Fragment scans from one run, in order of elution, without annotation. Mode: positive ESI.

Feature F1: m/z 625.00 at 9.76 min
608.3732 | 7; 586.3606 | 4; 539.2828 | 4; 522.2671 | 9; 515.2614 | 5; 497.3598 | 9; 384.2075 | 23; 383.4023 | 4; 383.2047 | 100; 327.1418 | 9; 267.1210 | 4; 229.2361 | 10; 228.2329 | 60; 102.0916 | 4; 88.0760 | 5

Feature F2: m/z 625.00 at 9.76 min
623.3053 | 6; 610.3205 | 5; 608.8761 | 5; 608.3733 | 9; 566.2941 | 7; 539.2825 | 6; 523.2711 | 4; 522.2675 | 16; 515.2617 | 8; 498.3636 | 4; 497.3600 | 16; 427.2094 | 6; 384.2076 | 18; 383.2045 | 100; 327.1414 | 7; 284.2953 | 4; 279.0941 | 5; 229.2362 | 16; 228.2328 | 97; 201.0469 | 5; 133.0863 | 5; 102.0916 | 6; 88.0758 | 7

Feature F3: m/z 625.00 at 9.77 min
623.3044 | 7; 610.3201 | 5; 608.3729 | 6; 601.2994 | 5; 566.2936 | 13; 539.2829 | 8; 523.2699 | 4; 522.2672 | 19; 515.2618 | 10; 498.3640 | 5; 497.3605 | 18; 427.2091 | 8; 399.1786 | 4; 384.2076 | 9; 383.2043 | 52; 371.1622 | 5; 284.2961 | 5; 279.0940 | 5; 229.2359 | 16; 228.2328 | 100; 201.0469 | 5; 177.1130 | 4; 133.0863 | 7; 102.0919 | 6; 88.0761 | 6

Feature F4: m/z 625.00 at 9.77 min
623.3038 | 10; 610.3190 | 6; 608.3743 | 6; 601.2982 | 9; 567.2969 | 7; 566.2938 | 26; 539.2834 | 10; 523.2714 | 7; 522.2678 | 24; 515.2625 | 15; 498.3642 | 6; 497.3597 | 22; 427.2096 | 13; 412.2435 | 5; 399.1790 | 11; 384.2084 | 5; 383.2043 | 29; 371.1631 | 8; 279.0948 | 10; 277.2177 | 5; 229.2360 | 15; 228.2330 | 100; 201.0466 | 8; 177.1125 | 6; 135.0811 | 7; 133.0866 | 10; 102.0917 | 6; 88.0763 | 7; 84.9604 | 5

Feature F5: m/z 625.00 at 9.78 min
623.3044 | 21; 610.3204 | 11; 601.2985 | 17; 567.2966 | 15; 566.2946 | 56; 539.2836 | 17; 523.2708 | 9; 522.2676 | 34; 515.2616 | 28; 513.2475 | 8; 497.3597 | 25; 434.2559 | 16; 427.2083 | 26; 412.2422 | 13; 399.1786 | 27; 383.2038 | 24; 371.1629 | 14; 319.2231 | 8; 279.0940 | 18; 229.2363 | 16; 228.2328 | 100; 201.0473 | 17; 177.1123 | 9; 135.0807 | 14; 133.0865 | 20; 84.9601 | 9

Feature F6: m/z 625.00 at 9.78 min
623.3047 | 32; 610.3206 | 26; 601.2981 | 25; 567.2981 | 29; 566.2939 | 100; 539.2834 | 24; 522.2678 | 39; 516.2645 | 15; 515.2623 | 57; 513.2462 | 16; 497.3588 | 20; 456.2692 | 21; 434.7572 | 18; 434.2561 | 40; 427.2096 | 46; 412.2422 | 20; 399.1791 | 56; 383.2045 | 21; 371.1631 | 25; 279.0941 | 29; 228.2330 | 75; 201.0466 | 29; 177.1123 | 14; 135.0811 | 24; 133.0860 | 28; 84.9601 | 18

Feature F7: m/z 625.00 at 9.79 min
623.3047 | 38; 610.3208 | 37; 601.3002 | 26; 567.2972 | 26; 566.2947 | 100; 539.2830 | 25; 522.2684 | 36; 516.2672 | 22; 515.2628 | 79; 513.2471 | 20; 456.7704 | 18; 456.2691 | 39; 434.7572 | 23; 434.2564 | 58; 427.2099 | 45; 412.2448 | 18; 399.1794 | 68; 383.2046 | 15; 371.1637 | 27; 353.2104 | 27; 319.2247 | 15; 292.1922 | 14; 282.2226 | 14; 279.0945 | 33; 228.2328 | 31; 201.0473 | 31; 177.1125 | 14; 135.0807 | 22; 133.0872 | 28; 98.9616 | 14; 84.9604 | 18

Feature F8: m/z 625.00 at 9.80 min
623.3033 | 42; 611.3239 | 15; 610.3202 | 50; 601.2997 | 22; 567.2970 | 27; 566.2939 | 94; 539.2837 | 24; 522.2682 | 29; 516.2643 | 25; 515.2617 | 100; 513.2463 | 26; 478.2825 | 24; 478.2419 | 20; 456.7708 | 31; 456.2690 | 63; 434.7567 | 22; 434.2564 | 57; 427.2096 | 40; 399.1793 | 76; 393.1600 | 14; 371.1624 | 31; 353.2090 | 36; 319.2248 | 17; 292.1920 | 16; 282.2209 | 15; 279.0942 | 34; 278.2476 | 14; 201.0469 | 31; 135.0810 | 21; 133.0863 | 23; 98.9619 | 15; 84.9603 | 20

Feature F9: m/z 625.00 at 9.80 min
623.3044 | 37; 611.3245 | 17; 610.3204 | 50; 601.2994 | 18; 567.2967 | 23; 566.2941 | 79; 539.2828 | 23; 522.2665 | 22; 516.2662 | 24; 515.2623 | 100; 513.2471 | 23; 500.2964 | 16; 478.7838 | 21; 478.2837 | 34; 478.2406 | 25; 456.7701 | 32; 456.2691 | 68; 434.7579 | 18; 434.2576 | 44; 427.2096 | 33; 399.1791 | 76; 393.1630 | 16; 371.1631 | 28; 353.2090 | 42; 330.3167 | 13; 319.2240 | 17; 292.1937 | 14; 284.2373 | 15; 279.0947 | 37; 278.2477 | 13; 201.0468 | 36; 135.0815 | 20; 133.0866 | 21; 100.0758 | 13; 98.9613 | 14; 84.9601 | 20

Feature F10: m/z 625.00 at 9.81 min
623.3043 | 42; 611.3251 | 20; 610.3210 | 64; 601.2980 | 21; 567.2988 | 22; 566.2942 | 74; 539.2834 | 19; 522.2692 | 18; 516.2662 | 24; 515.2625 | 100; 513.2482 | 19; 500.7979 | 16; 500.2951 | 30; 478.7856 | 34; 478.2782 | 67; 478.2410 | 33; 456.7707 | 34; 456.2696 | 80; 434.2571 | 32; 427.2103 | 37; 399.1790 | 83; 393.1628 | 17; 371.1646 | 31; 353.2096 | 46; 330.3162 | 15; 319.2215 | 16; 292.1925 | 16; 284.2384 | 19; 279.0941 | 35; 278.2486 | 16; 201.0473 | 33; 135.0809 | 20; 133.0869 | 20; 100.0767 | 16; 98.9622 | 15; 84.9601 | 19

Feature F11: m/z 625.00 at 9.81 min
623.3055 | 47; 611.3254 | 21; 610.3203 | 67; 601.2983 | 27; 567.2963 | 18; 566.2952 | 69; 539.2830 | 24; 522.3069 | 22; 516.2659 | 25; 515.2624 | 100; 500.7971 | 28; 500.2958 | 55; 479.2850 | 19; 478.7853 | 50; 478.2831 | 70; 478.2643 | 41; 478.2374 | 29; 456.7710 | 29; 456.2696 | 69; 434.2571 | 22; 427.2104 | 39; 399.1791 | 80; 371.1640 | 38; 353.2093 | 35; 330.3153 | 19; 319.2232 | 22; 284.2383 | 19; 282.2212 | 16; 279.0947 | 46; 278.2487 | 19; 201.0467 | 38; 135.0811 | 30; 133.0871 | 18; 100.0761 | 18; 98.9622 | 20; 84.9600 | 26

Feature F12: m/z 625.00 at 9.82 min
623.3039 | 47; 611.3231 | 23; 610.3204 | 67; 601.2977 | 26; 566.2944 | 48; 539.2830 | 20; 522.8105 | 20; 522.3062 | 36; 516.2663 | 28; 515.2618 | 100; 501.3004 | 17; 500.7978 | 42; 500.2949 | 76; 478.7840 | 44; 478.2812 | 91; 478.2372 | 21; 456.7708 | 21; 456.2686 | 43; 427.2097 | 47; 411.0940 | 31; 399.1795 | 69; 371.1637 | 39; 353.2098 | 26; 330.3167 | 18; 321.2413 | 17; 319.2224 | 25; 284.2379 | 23; 282.2228 | 17; 279.0941 | 48; 278.2483 | 21; 201.0475 | 48; 135.0810 | 31; 133.0860 | 17; 100.0758 | 17; 98.9626 | 21; 84.9599 | 27

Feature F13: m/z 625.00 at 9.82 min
623.3047 | 37; 611.3241 | 16; 610.3210 | 49; 601.2992 | 19; 566.2967 | 30; 544.3219 | 16; 522.8113 | 23; 522.3053 | 45; 516.2648 | 27; 515.2615 | 100; 501.2962 | 14; 500.7976 | 32; 500.2952 | 61; 478.7843 | 27; 478.2806 | 58; 478.2362 | 13; 456.2711 | 21; 427.2089 | 38; 412.0951 | 16; 411.0936 | 53; 399.1785 | 43; 371.1638 | 32; 330.3159 | 13; 321.2406 | 14; 319.2236 | 23; 290.2488 | 14; 284.2368 | 14; 279.0944 | 35; 278.2476 | 17; 276.2329 | 15; 264.0851 | 16; 201.0473 | 34; 135.0810 | 27; 133.0864 | 14; 98.9621 | 17; 84.9602 | 21

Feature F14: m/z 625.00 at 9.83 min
623.3048 | 27; 611.3244 | 12; 610.3210 | 38; 601.2991 | 16; 566.2960 | 21; 544.8222 | 11; 544.3214 | 21; 522.8111 | 23; 522.3058 | 46; 516.2652 | 26; 515.2621 | 100; 500.7965 | 22; 500.2952 | 42; 478.7848 | 12; 478.2815 | 27; 427.2094 | 33; 413.0931 | 13; 412.0954 | 24; 411.0946 | 68; 399.1791 | 22; 371.1633 | 27; 365.1474 | 11; 321.2395 | 11; 319.2241 | 17; 290.2478 | 12; 284.2375 | 12; 281.0508 | 16; 279.0945 | 30; 278.2490 | 16; 264.0853 | 13; 260.1445 | 11; 201.0470 | 28; 135.0806 | 24; 100.0761 | 12; 98.9619 | 15; 84.9594 | 17

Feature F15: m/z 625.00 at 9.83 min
623.3060 | 19; 610.3215 | 24; 601.2993 | 11; 566.3378 | 11; 566.2961 | 17; 544.8240 | 14; 544.3212 | 23; 522.8107 | 18; 522.3068 | 33; 522.2656 | 14; 516.2661 | 28; 515.2622 | 100; 500.7973 | 11; 500.2953 | 24; 497.2753 | 10; 427.2102 | 31; 413.0925 | 19; 412.0958 | 27; 411.0937 | 80; 399.1791 | 13; 385.2572 | 12; 371.1630 | 23; 319.2239 | 13; 314.2853 | 11; 281.0518 | 19; 279.0941 | 28; 278.2486 | 14; 276.2325 | 10; 260.1435 | 14; 207.0334 | 15; 201.0468 | 30; 172.1704 | 14; 135.0811 | 22; 100.0761 | 11; 98.9617 | 12; 84.9601 | 14

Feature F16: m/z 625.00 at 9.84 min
623.3050 | 16; 610.3223 | 18; 601.2983 | 11; 566.8365 | 9; 566.3357 | 16; 544.8240 | 13; 544.3216 | 23; 523.2708 | 10; 522.8113 | 12; 522.3088 | 21; 522.2657 | 27; 516.2650 | 28; 515.2621 | 100; 500.2945 | 13; 497.2750 | 12; 427.2101 | 27; 413.0925 | 22; 412.0947 | 32; 411.0944 | 97; 385.2565 | 22; 371.1636 | 24; 365.1476 | 10; 319.2234 | 14; 314.2848 | 10; 281.0512 | 20; 279.0943 | 26; 278.2485 | 13; 260.1446 | 17; 254.2490 | 10; 207.0329 | 15; 201.0471 | 26; 172.1703 | 30; 135.0810 | 25; 100.0757 | 11; 98.9617 | 13; 84.9600 | 16

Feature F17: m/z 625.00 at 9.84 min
623.3045 | 12; 610.3203 | 11; 588.3471 | 12; 566.8387 | 9; 566.3326 | 18; 544.8224 | 11; 544.3224 | 18; 523.2732 | 16; 522.2713 | 54; 516.2665 | 24; 515.2622 | 91; 497.2700 | 11; 427.2110 | 29; 413.0929 | 22; 412.0954 | 36; 411.0947 | 100; 385.2563 | 29; 382.2477 | 9; 376.2944 | 9; 371.1625 | 23; 319.2247 | 15; 314.2844 | 9; 290.2484 | 10; 281.0518 | 21; 279.0948 | 25; 278.2488 | 13; 276.2334 | 9; 260.1444 | 18; 254.2484 | 19; 207.0329 | 16; 201.0473 | 24; 172.1702 | 57; 135.0813 | 24; 100.0765 | 11; 98.9620 | 12; 84.9600 | 16

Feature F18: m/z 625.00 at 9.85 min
623.3100 | 13; 588.8511 | 11; 588.3489 | 15; 566.3339 | 18; 544.3200 | 14; 523.2707 | 16; 522.2682 | 61; 516.2661 | 21; 515.2617 | 81; 497.2728 | 13; 427.2104 | 24; 413.0933 | 21; 412.0950 | 34; 411.0944 | 100; 385.2563 | 35; 376.2935 | 17; 371.1632 | 28; 326.2828 | 10; 321.2407 | 11; 319.2244 | 19; 314.2856 | 11; 301.0762 | 10; 290.2491 | 13; 281.0521 | 24; 279.0936 | 32; 278.2474 | 17; 260.1431 | 17; 254.2483 | 33; 207.0328 | 18; 201.0471 | 33; 173.1730 | 12; 172.1700 | 93; 135.0811 | 26; 100.0755 | 12; 98.9621 | 14; 84.9601 | 19

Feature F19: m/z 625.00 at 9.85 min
623.3048 | 11; 610.3604 | 11; 588.3472 | 13; 566.3343 | 12; 523.2725 | 13; 522.2676 | 44; 516.2649 | 14; 515.2617 | 56; 497.2740 | 12; 469.3531 | 11; 427.2097 | 21; 415.2095 | 9; 413.0935 | 17; 412.0952 | 27; 411.0932 | 77; 385.2560 | 29; 376.2937 | 19; 371.1626 | 25; 365.1473 | 11; 321.2411 | 9; 319.2235 | 17; 301.0767 | 10; 290.2486 | 12; 281.0512 | 17; 279.0945 | 30; 278.2487 | 14; 260.1435 | 14; 254.2486 | 34; 207.0327 | 13; 201.0465 | 29; 173.1737 | 11; 172.1699 | 100; 135.0812 | 24; 100.0760 | 12; 98.9617 | 13; 84.9603 | 17

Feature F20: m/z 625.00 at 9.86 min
623.3053 | 12; 610.3617 | 15; 522.2684 | 33; 516.2654 | 14; 515.2622 | 50; 497.2729 | 14; 475.3062 | 12; 469.3532 | 11; 427.2101 | 19; 415.2103 | 10; 413.0919 | 15; 412.0950 | 24; 411.0945 | 71; 385.2567 | 21; 376.2935 | 18; 371.1629 | 26; 365.1458 | 11; 328.3010 | 10; 319.2228 | 19; 316.3023 | 10; 314.2860 | 10; 301.0768 | 10; 290.2493 | 14; 281.0522 | 15; 279.0946 | 31; 278.2492 | 15; 260.1431 | 12; 254.2489 | 32; 207.0337 | 13; 201.0467 | 28; 173.1745 | 11; 172.1702 | 100; 135.0813 | 24; 100.0767 | 13; 98.9626 | 15; 84.9603 | 17

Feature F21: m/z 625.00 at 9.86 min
623.3039 | 16; 610.3619 | 17; 566.2941 | 19; 522.2686 | 29; 516.2657 | 16; 515.2620 | 68; 497.2737 | 18; 475.3057 | 19; 469.3515 | 14; 453.2900 | 16; 427.2098 | 22; 415.2092 | 13; 413.0924 | 17; 412.0957 | 25; 411.0938 | 75; 385.2571 | 21; 376.2936 | 23; 371.1629 | 44; 365.1447 | 16; 319.2243 | 31; 316.3002 | 14; 314.2841 | 13; 301.0754 | 13; 296.2387 | 13; 290.2484 | 19; 283.2232 | 15; 281.0514 | 14; 279.0939 | 44; 278.2487 | 24; 254.2482 | 34; 201.0469 | 44; 172.1698 | 100; 135.0813 | 36; 100.0769 | 17; 98.9615 | 21; 84.9601 | 26

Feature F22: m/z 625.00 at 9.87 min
623.3075 | 31; 566.2944 | 52; 538.4259 | 44; 522.2668 | 22; 516.2659 | 25; 515.2613 | 100; 475.3036 | 43; 453.2929 | 27; 429.2832 | 28; 427.2101 | 35; 415.3035 | 20; 412.0960 | 25; 411.0935 | 76; 376.2941 | 26; 371.1634 | 69; 365.1468 | 24; 355.2465 | 31; 328.3011 | 21; 319.2232 | 48; 316.2998 | 23; 301.0770 | 21; 298.2534 | 19; 294.2234 | 21; 290.2485 | 32; 284.2394 | 25; 283.2244 | 27; 279.0941 | 74; 278.2483 | 38; 276.2334 | 19; 254.2475 | 35; 201.0475 | 67; 172.1697 | 99; 135.0802 | 47; 100.0759 | 26; 98.9622 | 34; 84.9599 | 41

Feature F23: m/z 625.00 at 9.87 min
623.3063 | 24; 589.3164 | 21; 567.2959 | 19; 566.2943 | 68; 539.4297 | 33; 538.4263 | 100; 516.2657 | 22; 515.2623 | 84; 503.3551 | 17; 497.2755 | 22; 475.3050 | 41; 453.2923 | 25; 429.2826 | 47; 427.2089 | 30; 411.0941 | 41; 371.1635 | 66; 365.1466 | 22; 355.2455 | 38; 328.3008 | 19; 319.2245 | 41; 316.2994 | 23; 314.2837 | 20; 301.0753 | 18; 294.2224 | 18; 290.2484 | 25; 284.2385 | 21; 283.2232 | 23; 282.2222 | 17; 279.0938 | 61; 278.2485 | 29; 201.0469 | 56; 172.1702 | 45; 135.0809 | 42; 100.0762 | 23; 98.9619 | 31; 84.9601 | 35

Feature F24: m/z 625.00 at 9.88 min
623.3056 | 12; 589.3101 | 12; 567.2977 | 14; 566.2938 | 50; 539.4288 | 32; 538.4257 | 100; 526.4612 | 11; 516.2662 | 11; 515.2619 | 46; 503.3548 | 11; 497.3193 | 12; 475.3057 | 32; 469.3337 | 14; 453.2925 | 19; 429.2820 | 47; 427.2104 | 15; 411.0937 | 13; 371.1627 | 40; 365.1466 | 15; 355.2454 | 32; 319.2242 | 23; 316.2998 | 15; 314.2851 | 12; 301.0739 | 11; 294.2223 | 14; 290.2487 | 18; 284.2365 | 12; 283.2227 | 15; 279.0935 | 41; 278.2486 | 20; 201.0472 | 35; 172.1699 | 12; 135.0804 | 24; 100.0765 | 17; 98.9619 | 19; 84.9605 | 24

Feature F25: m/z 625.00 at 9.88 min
567.2982 | 10; 566.2932 | 38; 539.4284 | 33; 538.4256 | 100; 526.4636 | 9; 515.2623 | 31; 513.2472 | 10; 503.3564 | 10; 501.2636 | 9; 497.3196 | 11; 497.2750 | 11; 475.3054 | 27; 469.3327 | 22; 453.2919 | 17; 431.2819 | 10; 430.2870 | 10; 429.2834 | 53; 427.2104 | 11; 371.1635 | 38; 365.1455 | 15; 355.2467 | 27; 328.3011 | 11; 319.2232 | 20; 316.3005 | 12; 294.2226 | 11; 290.2487 | 16; 284.2354 | 10; 283.2239 | 11; 279.0935 | 29; 278.2480 | 17; 201.0466 | 29; 135.0806 | 22; 100.0761 | 14; 98.9620 | 17; 95.0863 | 11; 84.9600 | 19

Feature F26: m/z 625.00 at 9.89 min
610.3204 | 15; 566.2936 | 27; 539.4288 | 35; 538.4257 | 100; 516.4410 | 12; 515.2610 | 22; 513.2504 | 11; 503.3569 | 13; 497.3177 | 16; 475.3042 | 26; 470.3345 | 11; 469.3302 | 37; 453.2924 | 20; 431.2798 | 13; 430.2870 | 13; 429.2830 | 61; 427.2092 | 12; 371.1634 | 43; 365.1463 | 16; 355.2453 | 26; 328.3009 | 11; 319.2231 | 25; 316.3013 | 13; 314.2837 | 11; 294.2226 | 12; 290.2473 | 15; 284.2364 | 12; 282.2224 | 12; 279.0939 | 40; 278.2489 | 21; 201.0468 | 37; 135.0811 | 32; 100.0761 | 15; 98.9621 | 20; 95.0857 | 12; 84.9598 | 21

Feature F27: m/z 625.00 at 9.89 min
610.3214 | 32; 566.2957 | 24; 539.4296 | 34; 538.4255 | 100; 519.3297 | 19; 516.4405 | 21; 515.2629 | 24; 503.3559 | 23; 497.3206 | 26; 497.2696 | 19; 475.3051 | 38; 470.3356 | 22; 469.3309 | 72; 453.2924 | 37; 431.2816 | 21; 430.2865 | 20; 429.2822 | 82; 371.1628 | 57; 365.1476 | 22; 356.2536 | 22; 355.2460 | 27; 319.2239 | 38; 316.3011 | 18; 314.2842 | 17; 301.0764 | 19; 290.2472 | 27; 284.2354 | 17; 279.0930 | 48; 278.2479 | 30; 201.0471 | 50; 184.0742 | 18; 135.0808 | 63; 100.0764 | 22; 98.9618 | 30; 95.0860 | 17; 84.9603 | 32

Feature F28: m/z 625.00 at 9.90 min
610.3220 | 38; 545.2924 | 19; 539.4293 | 20; 538.4260 | 55; 519.3314 | 27; 516.4417 | 19; 503.3561 | 27; 497.3199 | 32; 497.2733 | 19; 475.8080 | 20; 475.3047 | 40; 470.3341 | 21; 469.3309 | 72; 453.2917 | 37; 431.2803 | 22; 429.2838 | 63; 409.2659 | 22; 371.1635 | 60; 365.1459 | 21; 356.2565 | 40; 328.3016 | 19; 319.2236 | 49; 314.2830 | 18; 294.2229 | 18; 290.2475 | 24; 282.2233 | 19; 279.0943 | 60; 278.2476 | 35; 201.0469 | 52; 184.0739 | 20; 175.1338 | 18; 135.0806 | 100; 107.0497 | 22; 100.0764 | 22; 98.9618 | 30; 84.9601 | 35

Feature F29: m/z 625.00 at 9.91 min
610.3205 | 32; 545.2889 | 17; 538.4263 | 29; 519.3310 | 25; 503.3552 | 23; 497.3187 | 30; 497.2724 | 20; 475.3050 | 42; 470.3366 | 17; 469.3305 | 61; 453.2944 | 36; 431.2799 | 24; 429.2827 | 36; 409.2652 | 22; 399.2712 | 27; 371.1636 | 55; 365.1467 | 17; 356.2553 | 60; 328.3000 | 19; 327.2514 | 26; 319.2235 | 48; 314.2857 | 17; 301.0757 | 21; 290.2492 | 28; 279.0940 | 61; 278.2484 | 30; 201.0471 | 57; 184.0737 | 23; 175.1330 | 16; 135.0808 | 100; 117.0914 | 18; 107.0502 | 30; 100.0758 | 21; 98.9616 | 29; 95.0862 | 18; 84.9602 | 32

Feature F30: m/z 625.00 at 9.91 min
610.3208 | 26; 545.2861 | 18; 519.3308 | 28; 503.3567 | 21; 497.3184 | 38; 475.3051 | 45; 473.3096 | 28; 469.3313 | 40; 453.2900 | 29; 431.2784 | 21; 429.2836 | 22; 409.2664 | 28; 399.2714 | 50; 371.1630 | 49; 365.1450 | 17; 356.2564 | 70; 328.3010 | 18; 327.2515 | 46; 319.2229 | 45; 314.2857 | 18; 301.0766 | 17; 290.2480 | 24; 284.2352 | 19; 282.2213 | 17; 279.0944 | 57; 278.2488 | 31; 201.0475 | 50; 184.0741 | 25; 175.1327 | 21; 135.0811 | 100; 133.0863 | 17; 117.0917 | 24; 107.0497 | 30; 100.0763 | 22; 98.9614 | 29; 84.9601 | 32

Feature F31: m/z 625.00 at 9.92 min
589.3136 | 22; 551.2846 | 29; 545.2880 | 27; 541.3448 | 26; 521.2179 | 21; 519.3306 | 33; 503.3551 | 30; 497.3177 | 49; 475.3049 | 56; 473.3074 | 52; 469.3318 | 34; 453.2921 | 41; 431.2794 | 30; 409.2663 | 39; 399.2714 | 100; 371.1634 | 62; 356.2563 | 77; 328.3013 | 22; 327.2512 | 79; 324.3256 | 25; 319.2239 | 59; 301.0750 | 23; 290.2484 | 36; 284.2370 | 22; 279.0946 | 73; 278.2485 | 40; 228.2331 | 34; 201.0468 | 64; 184.0746 | 28; 175.1343 | 27; 135.0811 | 93; 117.0913 | 30; 107.0499 | 38; 100.0761 | 24; 98.9619 | 40; 84.9597 | 34

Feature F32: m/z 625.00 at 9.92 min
589.3130 | 29; 563.3618 | 17; 541.3424 | 19; 519.8348 | 17; 519.3318 | 28; 503.3527 | 21; 497.3192 | 37; 475.8098 | 17; 475.3049 | 41; 473.3089 | 48; 453.2922 | 27; 431.2794 | 25; 409.2669 | 32; 400.2750 | 19; 399.2721 | 100; 371.1634 | 42; 365.1459 | 18; 356.2560 | 42; 328.3005 | 17; 327.2510 | 85; 324.3270 | 45; 319.2241 | 51; 311.2945 | 17; 290.2488 | 31; 284.2374 | 18; 279.0941 | 56; 278.2479 | 31; 228.2328 | 44; 201.0473 | 53; 175.1336 | 20; 135.0809 | 52; 117.0907 | 20; 107.0494 | 20; 100.0762 | 20; 98.9617 | 29; 84.9598 | 28

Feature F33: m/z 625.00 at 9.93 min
589.3165 | 37; 563.3625 | 19; 551.2855 | 18; 541.3457 | 19; 519.3319 | 30; 503.3557 | 18; 497.3193 | 33; 495.3441 | 22; 487.2835 | 18; 475.3066 | 39; 473.3084 | 42; 453.2938 | 24; 431.2807 | 24; 409.2661 | 34; 399.2724 | 93; 371.1631 | 37; 367.1955 | 18; 356.2568 | 24; 328.2539 | 17; 327.2510 | 100; 324.3265 | 67; 319.2240 | 48; 311.2944 | 22; 301.0764 | 17; 290.2496 | 26; 279.0945 | 48; 278.2487 | 30; 228.2333 | 53; 201.0470 | 42; 175.1346 | 22; 135.0809 | 40; 133.0881 | 19; 117.0914 | 23; 100.0755 | 17; 98.9621 | 25; 84.9605 | 27

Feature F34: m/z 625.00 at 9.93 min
589.3153 | 38; 582.4735 | 23; 563.3629 | 20; 541.3455 | 18; 521.2173 | 16; 519.3326 | 27; 497.3192 | 30; 495.3443 | 32; 487.2848 | 27; 475.3051 | 32; 473.3095 | 42; 453.2948 | 25; 431.2794 | 23; 409.2671 | 40; 399.2724 | 78; 371.1631 | 33; 367.1968 | 21; 354.4102 | 19; 328.2530 | 17; 327.2510 | 100; 325.3289 | 16; 324.3262 | 89; 319.2237 | 54; 311.2941 | 26; 290.2493 | 26; 279.0943 | 42; 278.2481 | 31; 228.2322 | 54; 201.0473 | 41; 175.1325 | 19; 135.0808 | 33; 117.0911 | 22; 105.0708 | 19; 100.0770 | 19; 98.9621 | 24; 84.9603 | 28

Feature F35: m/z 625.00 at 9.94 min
589.3137 | 41; 582.4733 | 35; 563.3582 | 20; 541.3443 | 23; 519.8350 | 19; 519.3316 | 32; 503.3553 | 19; 497.3202 | 32; 495.3434 | 37; 487.2835 | 40; 475.3064 | 34; 473.3103 | 34; 453.2925 | 23; 443.2977 | 19; 431.2806 | 23; 409.2666 | 45; 399.2716 | 61; 371.1627 | 36; 367.1962 | 21; 327.2511 | 100; 325.3306 | 22; 324.3262 | 99; 319.2242 | 67; 311.2944 | 24; 290.2483 | 30; 279.0941 | 55; 278.2485 | 34; 228.2331 | 51; 201.0473 | 56; 175.1330 | 26; 135.0805 | 40; 133.0861 | 19; 117.0913 | 27; 105.0707 | 27; 98.9620 | 29; 84.9602 | 26

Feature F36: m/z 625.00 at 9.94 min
589.3147 | 33; 582.4744 | 38; 563.3628 | 29; 551.2858 | 24; 541.3428 | 25; 526.2837 | 22; 519.3322 | 35; 504.2689 | 25; 497.3196 | 32; 495.3446 | 40; 487.2845 | 33; 482.2577 | 21; 475.3040 | 30; 453.2937 | 25; 443.2984 | 38; 431.2796 | 25; 409.2672 | 55; 399.2735 | 38; 371.1628 | 41; 367.1997 | 30; 327.2511 | 91; 324.3271 | 100; 319.2246 | 76; 290.2489 | 32; 279.0943 | 61; 278.2482 | 34; 228.2327 | 38; 201.0471 | 60; 175.1349 | 31; 135.0813 | 58; 133.0866 | 24; 117.0916 | 33; 105.0708 | 38; 100.0764 | 25; 98.9623 | 32; 84.9600 | 28

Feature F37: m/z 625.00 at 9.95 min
589.3137 | 28; 582.4734 | 29; 570.3049 | 27; 563.3615 | 33; 551.2844 | 31; 548.2963 | 40; 541.3451 | 29; 526.2837 | 54; 519.3315 | 37; 504.2696 | 47; 497.3181 | 41; 495.3450 | 34; 487.2822 | 30; 482.2568 | 34; 475.3071 | 31; 443.2979 | 100; 431.2802 | 31; 409.2662 | 72; 371.2762 | 27; 371.1624 | 49; 367.1990 | 33; 327.2505 | 74; 324.3265 | 88; 319.2239 | 91; 290.2480 | 38; 279.0947 | 71; 278.2490 | 42; 228.2332 | 29; 201.0468 | 72; 175.1335 | 30; 135.0812 | 80; 133.0863 | 37; 117.0911 | 41; 105.0705 | 56; 98.9621 | 43; 84.9602 | 39

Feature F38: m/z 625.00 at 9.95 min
592.3223 | 26; 570.8105 | 23; 570.3097 | 38; 563.3608 | 26; 551.2863 | 22; 548.7969 | 29; 548.2949 | 47; 526.7831 | 30; 526.2820 | 51; 519.3309 | 25; 517.3348 | 22; 504.7702 | 22; 504.2682 | 42; 497.3202 | 25; 482.2563 | 25; 444.2999 | 21; 443.2977 | 100; 416.2783 | 24; 409.7682 | 21; 409.2661 | 51; 371.2780 | 31; 371.1630 | 40; 327.2511 | 40; 324.3265 | 41; 319.2241 | 73; 290.2490 | 28; 279.0938 | 49; 278.2481 | 32; 201.0467 | 48; 175.1328 | 23; 135.0812 | 62; 133.0874 | 28; 117.0909 | 29; 105.0702 | 54; 98.9618 | 30; 84.9601 | 26

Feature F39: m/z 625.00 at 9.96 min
614.8393 | 19; 614.3352 | 23; 592.8224 | 25; 592.3232 | 40; 570.8094 | 32; 570.3084 | 50; 563.3624 | 18; 548.7969 | 32; 548.2953 | 55; 526.7842 | 30; 526.2823 | 48; 517.3359 | 19; 504.7714 | 18; 504.2698 | 33; 497.3208 | 22; 444.3018 | 23; 443.2982 | 100; 416.2780 | 19; 409.2669 | 42; 371.2768 | 44; 371.1627 | 40; 339.1584 | 29; 327.2513 | 27; 324.3265 | 23; 319.2249 | 56; 290.2497 | 25; 279.0949 | 46; 278.2485 | 27; 201.0468 | 36; 175.1327 | 18; 135.0806 | 46; 133.0868 | 26; 117.0913 | 21; 105.0702 | 59; 98.9615 | 19; 84.9602 | 21

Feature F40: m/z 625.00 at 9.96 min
614.8361 | 26; 614.3354 | 41; 592.8224 | 34; 592.3213 | 48; 570.8094 | 42; 570.3079 | 61; 563.3633 | 19; 548.7971 | 35; 548.2950 | 58; 526.7849 | 28; 526.2820 | 46; 517.3361 | 19; 504.2691 | 26; 497.3213 | 22; 444.3008 | 21; 443.2983 | 100; 416.2789 | 21; 409.2663 | 43; 389.2296 | 19; 371.2765 | 73; 371.1631 | 48; 339.1580 | 49; 333.1399 | 20; 327.2519 | 25; 324.3271 | 22; 319.2241 | 52; 290.2478 | 23; 279.0934 | 36; 278.2480 | 26; 201.0468 | 35; 135.0807 | 35; 133.0871 | 29; 117.0908 | 22; 105.0700 | 61; 98.9620 | 21; 84.9602 | 21

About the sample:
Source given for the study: cover crops
Material: root exudate
Method: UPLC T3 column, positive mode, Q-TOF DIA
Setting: hydroponic
Data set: CoverCrop RootExudates LCMS/MS DIA
